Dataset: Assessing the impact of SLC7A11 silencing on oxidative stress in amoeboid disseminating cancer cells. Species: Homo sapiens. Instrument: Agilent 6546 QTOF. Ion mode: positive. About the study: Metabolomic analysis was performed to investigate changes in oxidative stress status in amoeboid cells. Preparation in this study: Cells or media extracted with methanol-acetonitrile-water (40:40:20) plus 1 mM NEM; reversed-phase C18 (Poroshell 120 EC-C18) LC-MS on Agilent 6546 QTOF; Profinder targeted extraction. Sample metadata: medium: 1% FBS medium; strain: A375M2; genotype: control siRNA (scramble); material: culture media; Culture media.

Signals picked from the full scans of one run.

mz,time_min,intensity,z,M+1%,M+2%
845.787,9.13,6.6e3,-,-,-
903.441,9.13,6.5e3,-,-,-
634.596,9.15,2.0e4,-,-,-
634.345,9.15,1.8e4,2,61,-
634.095,9.15,1.4e4,-,-,-
295.126,9.15,1.2e4,-,-,-
353.066,9.16,4.3e4,1,20,-
122.044,9.16,3.3e4,-,-,-
347.049,9.16,3.1e4,1,17,-
395.920,9.16,2.8e4,1,12,-
331.072,9.16,2.5e4,1,28,22
341.996,9.16,1.9e4,1,30,-
100.010,9.16,1.7e4,-,-,-
401.936,9.16,1.6e4,-,-,-
385.971,9.16,1.6e4,-,-,-
518.105,9.16,1.4e4,-,-,-
440.110,9.16,1.4e4,1,26,-
202.922,9.16,1.4e4,-,-,-
339.084,9.16,1.4e4,-,-,-
490.094,9.16,1.3e4,-,-,-
253.061,9.16,1.3e4,-,-,-
512.088,9.16,1.3e4,-,-,-
242.915,9.16,1.2e4,-,-,-
363.978,9.16,1.2e4,1,20,39
144.038,9.16,1.2e4,-,-,-
127.065,9.16,1.1e4,-,-,-
544.992,9.16,1.1e4,-,-,-
617.142,9.16,1.1e4,1,25,-
124.060,9.16,9.6e3,-,-,-
346.137,9.16,9.3e3,-,-,-
496.111,9.16,9.0e3,-,-,-
365.966,9.16,8.3e3,-,-,-
566.975,9.16,8.2e3,-,-,-
577.897,9.16,7.9e3,-,-,-
112.006,9.16,7.9e3,-,-,-
702.168,9.16,7.8e3,-,-,-
714.938,9.16,6.5e3,-,-,-
681.191,9.16,6.5e3,1,47,-
281.078,9.18,3.6e4,1,15,-
506.070,9.18,2.2e4,1,22,-
538.977,9.18,2.0e4,-,-,-
128.001,9.18,1.7e4,-,-,-
468.125,9.18,1.4e4,-,-,-
120.988,9.18,1.3e4,-,-,-
265.101,9.18,1.3e4,-,-,-
523.004,9.18,1.3e4,-,-,-
343.985,9.18,1.1e4,-,-,-
329.060,9.18,1.1e4,-,-,-
396.894,9.18,9.7e3,-,-,-
182.020,9.18,9.7e3,-,-,-
407.954,9.18,9.5e3,-,-,-
501.030,9.18,9.4e3,-,-,-
363.991,9.18,9.1e3,-,-,-
112.977,9.18,8.6e3,-,-,-
682.031,9.18,8.2e3,-,-,-
555.915,9.18,7.9e3,-,-,-
204.002,9.18,7.4e3,-,-,-
142.014,9.18,6.3e3,-,-,-
357.073,9.20,2.1e4,-,-,-
363.159,9.20,1.7e4,-,-,-
100.027,9.20,1.0e4,-,-,-
686.069,9.20,9.1e3,1,36,-
124.042,9.20,7.1e3,-,-,-
472.153,9.21,2.1e4,1,43,23
664.092,9.21,1.4e4,1,25,-
390.155,9.21,1.2e4,-,-,-
631.186,9.21,8.3e3,-,-,-
102.090,9.21,6.9e3,-,-,-
669.700,9.21,6.6e3,3,117,-
615.193,9.23,1.2e4,1,30,-
438.145,9.23,7.8e3,-,-,-
147.043,9.25,4.6e4,1,14,-
351.090,9.25,3.2e4,1,22,-
593.211,9.25,2.6e4,1,29,12
105.043,9.25,2.2e4,-,-,-
106.064,9.25,2.1e4,-,-,-
108.055,9.25,1.9e4,-,-,-
121.064,9.25,1.8e4,-,-,-
635.223,9.25,1.3e4,1,34,-
505.058,9.25,1.3e4,-,-,-
193.093,9.25,1.1e4,-,-,-
117.056,9.25,9.3e3,-,-,-
1059.871,9.25,9.2e3,-,-,-
214.926,9.25,7.5e3,-,-,-
1060.540,9.25,7.1e3,-,-,-
233.126,9.25,7.1e3,-,-,-
849.128,9.25,7.0e3,1,48,-
795.159,9.25,6.7e3,2,53,-
794.249,9.25,6.7e3,1,41,-
120.043,9.26,4.1e4,1,11,-
279.131,9.26,2.3e4,1,15,-
345.074,9.26,1.7e4,1,15,-
118.064,9.26,1.7e4,-,-,-
827.154,9.26,1.7e4,1,38,-
696.997,9.26,1.5e4,1,25,-
651.191,9.26,1.4e4,-,-,-
162.090,9.26,1.3e4,-,-,-
543.015,9.26,1.1e4,-,-,-
137.058,9.26,1.1e4,-,-,-
471.350,9.26,1.0e4,-,-,-
